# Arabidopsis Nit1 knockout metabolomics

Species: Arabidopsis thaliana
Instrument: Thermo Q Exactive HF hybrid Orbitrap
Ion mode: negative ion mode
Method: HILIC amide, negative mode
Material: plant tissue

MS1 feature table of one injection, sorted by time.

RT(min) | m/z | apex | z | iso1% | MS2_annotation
0.09 | 61.9870 | 4.6e6 | - | - |
0.13 | 61.9870 | 4.9e6 | - | - |
0.16 | 61.9870 | 4.4e6 | - | - |
0.18 | 61.9870 | 4.8e6 | - | - |
0.26 | 61.9870 | 4.5e6 | - | - |
0.30 | 61.9870 | 4.5e6 | - | - |
0.32 | 61.9870 | 4.6e6 | - | - |
0.44 | 61.9870 | 4.7e6 | - | - |
0.48 | 61.9870 | 4.2e6 | - | - |
0.49 | 61.9871 | 4.2e6 | - | - |
0.57 | 61.9870 | 5.0e6 | - | - |
0.59 | 61.9870 | 4.6e6 | - | - |
0.64 | 61.9870 | 4.9e6 | - | - |
0.67 | 61.9870 | 4.5e6 | - | - |
0.80 | 98.9478 | 1.2e8 | 1 | 0 |
0.80 | 243.9632 | 6.5e6 | 1 | 2 |
0.85 | 98.9545 | 5.3e6 | - | - |
0.85 | 94.0035 | 5.0e6 | 1 | 5 |
0.90 | 61.9870 | 4.1e6 | - | - |
0.93 | 163.0252 | 6.0e6 | 1 | 7 |
0.94 | 61.9870 | 4.5e6 | - | - |
0.94 | 104.0242 | 1.1e7 | 1 | 5 |
0.95 | 91.0289 | 5.7e6 | 1 | 6 |
0.97 | 61.9870 | 7.5e6 | - | - |
0.98 | 187.0506 | 9.0e6 | 1 | 11 | C10H7N2O2-
0.98 | 169.0399 | 5.4e6 | 1 | 11 |
1.01 | 135.9699 | 2.1e7 | 1 | 2 | C2H2NO4S-
1.02 | 181.0499 | 4.5e6 | 1 | 8 | C9H10O4 [M-H]-
1.03 | 126.9039 | 4.2e7 | - | - |
1.03 | 68.0128 | 1.8e7 | 1 | 3 |
1.03 | 222.9370 | 1.6e7 | 1 | 5 |
1.03 | 61.9870 | 6.0e6 | - | - |
1.03 | 160.0395 | 1.1e7 | 1 | 9 |
1.03 | 184.0509 | 4.9e6 | 1 | 12 |
1.04 | 144.0444 | 4.0e7 | 1 | 0 |
1.05 | 265.1481 | 4.4e6 | 1 | 13 |
1.06 | 287.8363 | 9.3e6 | 1 | 5 |
1.06 | 157.9000 | 6.9e6 | 1 | 1 |
1.06 | 229.8607 | 6.0e6 | 1 | 1 |
1.06 | 199.8807 | 4.5e6 | - | - |
1.09 | 426.9680 | 1.1e7 | 1 | 9 |
1.12 | 101.0232 | 7.0e6 | 1 | 4 | C4H5O3-
1.16 | 173.0084 | 1.8e7 | 1 | 7 | C6H5O6-
1.16 | 117.0182 | 1.6e7 | 1 | 4 | C4H5O4-
1.16 | 235.9966 | 1.5e7 | 1 | 7 |
1.16 | 263.0158 | 1.4e7 | 1 | 7 |
1.16 | 72.9918 | 9.7e6 | 1 | 2 |
1.16 | 200.0195 | 9.3e6 | 1 | 8 | C7H6NO6-
1.16 | 162.9020 | 6.6e6 | - | - |
1.16 | 99.0075 | 4.7e6 | 1 | 5 |
1.17 | 115.0025 | 1.4e7 | 1 | 4 |
1.19 | 339.2000 | 8.2e6 | 1 | 20 |
1.22 | 126.9038 | 1.5e8 | - | - |
1.22 | 325.1844 | 1.3e7 | 1 | 19 |
1.22 | 327.9325 | 5.0e6 | 1 | 8 |
1.22 | 462.0060 | 5.1e6 | 1 | 18 |
1.24 | 311.1688 | 2.1e7 | 1 | 18 |
1.24 | 61.9870 | 5.6e6 | - | - |
1.24 | 254.9817 | 1.5e7 | 1 | 6 | C6H7O9S-
1.24 | 167.0376 | 4.2e6 | - | - | C5H11O4S-
1.25 | 297.1531 | 4.7e6 | 1 | 18 |
1.26 | 112.9843 | 1.7e8 | 1 | 2 |
1.26 | 226.9782 | 4.4e6 | - | - | C4HF6O4-
1.27 | 495.0760 | 3.8e7 | 1 | 21 |
1.27 | 68.9944 | 2.9e7 | - | - |
1.27 | 287.0022 | 1.3e7 | 1 | 9 |
1.28 | 381.0828 | 9.5e7 | 1 | 18 | C17H17O10-
1.28 | 242.1760 | 1.8e7 | 1 | 14 |
1.28 | 321.0617 | 8.9e6 | 1 | 15 |
1.28 | 363.0724 | 5.7e6 | 1 | 18 | C17H15O9-
1.28 | 223.0608 | 4.5e6 | 1 | 11 | Sinapic acid, C11H12O5 [M-H]-
1.28 | 763.1743 | 4.3e6 | 1 | 35 |
1.29 | 219.0142 | 5.8e7 | 1 | 8 | C7H7O8-
1.29 | 129.0182 | 8.4e6 | 1 | 6 | C5H5O4-
1.30 | 791.4969 | 6.0e6 | 1 | 48 |
1.32 | 137.0233 | 2.3e7 | 1 | 7 |
1.34 | 381.0828 | 7.1e7 | 1 | 19 |
1.34 | 427.0882 | 5.9e7 | 1 | 20 |
1.34 | 417.0597 | 3.1e7 | 1 | 19 |
1.34 | 444.0785 | 1.5e7 | 1 | 19 |
1.34 | 495.0761 | 1.4e7 | 1 | 22 |
1.34 | 763.1743 | 1.2e7 | 1 | 37 |
1.34 | 281.0666 | 5.6e6 | 1 | 16 |
1.34 | 165.0184 | 1.1e7 | 1 | 9 |
1.34 | 524.1413 | 5.3e6 | - | - |
1.35 | 274.0723 | 1.1e7 | 1 | 15 |
1.35 | 465.0443 | 9.3e6 | - | - |
1.35 | 187.0969 | 6.9e6 | - | - | Azelaic acid, C9H16O4 [M-H]-
1.35 | 334.0935 | 6.8e6 | 1 | 17 |
1.36 | 112.9844 | 7.7e6 | - | - |
1.36 | 285.0189 | 6.3e6 | - | - |
1.36 | 115.0389 | 5.9e6 | 1 | 5 |
1.36 | 283.9816 | 3.7e7 | 1 | 8 |
1.36 | 163.0239 | 2.0e7 | 1 | 4 |
1.36 | 117.0181 | 1.3e7 | 1 | 4 |
1.36 | 84.9499 | 1.0e7 | - | - |
1.36 | 314.0132 | 7.7e6 | 1 | 9 |
1.36 | 72.9918 | 7.0e6 | - | - |
1.36 | 343.0785 | 4.8e6 | 1 | 13 |
1.36 | 186.1129 | 4.3e6 | - | - |
1.37 | 175.0240 | 1.2e8 | 1 | 7 |
1.37 | 350.0883 | 8.1e7 | 1 | 16 |
1.37 | 244.0614 | 5.8e7 | 1 | 14 | C13H10NO4-
1.37 | 304.0828 | 4.1e7 | 1 | 17 | C15H14NO6-
1.37 | 115.0025 | 3.6e7 | 1 | 4 | C4H3O4-
1.37 | 173.0084 | 1.6e7 | 1 | 6 | C6H5O6-
1.37 | 263.0158 | 1.3e7 | 1 | 7 |
1.37 | 388.0444 | 1.3e7 | 1 | 16 |
1.37 | 116.0494 | 1.3e7 | 1 | 7 |
1.37 | 200.0195 | 1.2e7 | 1 | 9 |
1.37 | 157.0133 | 8.1e6 | 1 | 9 | C6H5O5-
1.37 | 235.9966 | 6.8e6 | 1 | 8 |
1.37 | 99.0075 | 6.6e6 | - | - |
1.37 | 609.1737 | 6.3e6 | 1 | 33 |
1.37 | 505.1107 | 5.2e6 | - | - |
1.37 | 480.1153 | 4.3e6 | - | - |
1.37 | 413.0397 | 4.1e6 | 1 | 18 |
1.37 | 367.0785 | 1.8e7 | 1 | 16 |
1.37 | 380.0989 | 1.5e7 | 1 | 15 |
1.37 | 340.0594 | 1.5e7 | 1 | 18 |
1.38 | 367.0670 | 5.4e6 | 1 | 14 |
1.39 | 413.0729 | 6.2e6 | 1 | 19 |
1.39 | 430.0629 | 5.5e6 | 1 | 18 |
1.40 | 591.1728 | 1.3e7 | 1 | 31 | C28H31O14-
1.44 | 254.9817 | 4.1e6 | 1 | 6 | C6H7O9S-
1.45 | 142.9976 | 4.5e6 | 1 | 6 | C5H3O5-
1.48 | 189.0663 | 4.2e6 | 1 | 11 | C10H9N2O2-
1.53 | 82.9529 | 4.5e6 | - | - |
1.60 | 82.9529 | 1.0e7 | - | - |
1.61 | 115.0025 | 1.0e7 | - | - |
1.61 | 84.9499 | 4.3e6 | - | - |
1.62 | 425.1029 | 6.3e6 | 1 | 20 |
1.63 | 82.9529 | 1.1e7 | - | - |
1.63 | 84.9499 | 4.2e6 | - | - |
1.66 | 132.8668 | 6.2e6 | - | - |
1.66 | 134.8642 | 5.8e6 | - | - |
1.71 | 137.0346 | 5.1e6 | 1 | 7 |
1.80 | 115.0025 | 2.4e7 | 1 | 5 |
1.91 | 61.9870 | 8.5e6 | - | - |
1.92 | 61.9870 | 1.6e7 | - | - |
1.94 | 61.9870 | 4.2e7 | - | - |
1.95 | 388.0745 | 4.4e6 | 1 | 12 |
1.95 | 61.9870 | 1.1e8 | - | - |
1.95 | 193.0348 | 8.3e6 | 1 | 7 | C6H9O7-
1.98 | 210.0251 | 5.2e6 | 1 | 5 |
1.98 | 61.9870 | 2.1e8 | - | - |
2.00 | 61.9870 | 2.7e8 | - | - |
2.02 | 61.9870 | 3.5e8 | - | - |
2.05 | 61.9957 | 5.1e6 | - | - |
2.05 | 480.1363 | 4.1e6 | 1 | 23 |
2.06 | 61.9779 | 5.4e6 | - | - |
2.07 | 61.9851 | 4.4e6 | - | - |
2.08 | 61.9960 | 5.5e6 | - | - |
2.08 | 63.9912 | 4.3e6 | - | - |
2.09 | 61.9958 | 6.1e6 | - | - |
2.12 | 61.9870 | 7.3e8 | - | - |
2.17 | 61.9870 | 8.3e8 | - | - |
2.18 | 448.1828 | 2.3e7 | 1 | 21 |
2.18 | 146.9650 | 5.8e6 | - | - |
2.19 | 147.0289 | 7.3e6 | 1 | 6 |
2.21 | 61.9870 | 9.6e8 | - | - |
2.21 | 174.0400 | 9.3e6 | - | - | C6H8NO5-
2.21 | 237.0363 | 5.4e6 | - | - | C6H9N2O8-
2.21 | 87.0075 | 5.3e6 | - | - |
2.21 | 186.9052 | 4.5e6 | - | - |
2.25 | 61.9870 | 9.1e8 | - | - |
2.27 | 61.9870 | 9.7e8 | - | - |
2.27 | 61.9870 | 9.7e8 | - | - |
2.28 | 61.9869 | 1.1e9 | - | - |
2.30 | 63.9912 | 9.4e6 | - | - |
2.31 | 61.9869 | 1.1e9 | - | - |
2.33 | 412.0823 | 7.7e7 | 1 | 18 |
2.33 | 442.0929 | 1.2e7 | - | - |
2.37 | 61.9870 | 1.2e9 | - | - |
2.37 | 63.9912 | 9.6e6 | - | - |
2.40 | 61.9960 | 1.5e7 | - | - |
2.41 | 61.9774 | 7.3e6 | - | - |
2.44 | 61.9870 | 1.3e9 | - | - |
2.46 | 61.9870 | 1.3e9 | - | - |
2.47 | 274.1196 | 6.3e6 | - | - |
2.47 | 161.9127 | 6.0e6 | - | - |
2.50 | 61.9779 | 1.5e7 | - | - |
2.54 | 61.9870 | 1.5e9 | - | - |
2.56 | 448.1828 | 7.1e6 | 1 | 22 |
2.59 | 61.9870 | 1.6e9 | - | - |
2.59 | 63.9913 | 1.2e7 | - | - |
2.62 | 61.9870 | 1.6e9 | - | - |
2.65 | 61.9869 | 1.7e9 | - | - |
2.67 | 62.9840 | 7.5e6 | - | - |
2.69 | 61.9840 | 5.0e6 | - | - |
2.70 | 61.9886 | 2.7e7 | - | - |
2.70 | 61.9964 | 1.3e7 | - | - |
2.73 | 61.9870 | 1.8e9 | - | - |
2.76 | 61.9959 | 2.1e7 | - | - |
2.76 | 61.9779 | 2.0e7 | - | - |
2.77 | 61.9953 | 1.3e7 | - | - |
2.79 | 63.9912 | 1.5e7 | - | - |
2.79 | 146.9650 | 9.4e6 | - | - |
2.79 | 61.9781 | 2.2e7 | - | - |
2.80 | 61.9965 | 1.0e7 | - | - |
